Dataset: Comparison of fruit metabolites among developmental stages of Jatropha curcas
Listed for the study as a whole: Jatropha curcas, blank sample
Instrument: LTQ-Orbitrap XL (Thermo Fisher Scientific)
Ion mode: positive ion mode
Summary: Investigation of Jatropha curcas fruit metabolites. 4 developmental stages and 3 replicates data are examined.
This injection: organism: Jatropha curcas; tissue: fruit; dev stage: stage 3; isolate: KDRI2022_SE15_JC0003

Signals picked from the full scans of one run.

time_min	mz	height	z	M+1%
5.68	335.074	1.8e5	-	-
5.68	225.016	1.6e5	-	-
5.68	272.873	1.5e5	-	-
5.68	142.026	1.3e5	-	-
5.68	336.069	1.2e5	-	-
5.68	200.076	1.1e5	-	-
5.68	521.067	1.0e5	-	-
5.68	272.995	8.4e4	-	-
5.68	283.019	8.4e4	-	-
5.68	360.150	8.2e4	-	-
5.68	480.949	7.8e4	-	-
5.68	298.097	7.7e4	-	-
5.68	151.039	7.1e4	-	-
5.68	258.943	4.9e4	-	-
5.68	203.103	4.9e4	-	-
5.68	260.053	4.3e4	-	-
5.68	865.049	4.2e4	-	-
5.68	297.039	3.9e4	-	-
5.68	528.132	3.4e4	-	-
5.68	102.089	3.4e4	-	-
5.71	448.166	3.2e5	-	-
5.71	400.982	2.2e5	-	-
5.71	359.014	2.1e5	-	-
5.71	341.029	2.0e5	-	-
5.71	521.915	1.6e5	-	-
5.71	672.105	1.5e5	-	-
5.71	578.926	1.4e5	-	-
5.71	343.123	1.3e5	-	-
5.71	116.034	1.3e5	-	-
5.71	423.938	1.1e5	-	-
5.71	385.092	9.1e4	-	-
5.71	370.850	7.7e4	-	-
5.71	349.011	7.5e4	-	-
5.71	249.033	7.5e4	-	-
5.71	207.005	6.9e4	-	-
5.71	136.940	6.7e4	-	-
5.71	414.971	6.4e4	-	-
5.71	396.970	6.3e4	-	-
5.71	180.087	6.2e4	-	-
5.71	291.907	5.4e4	-	-
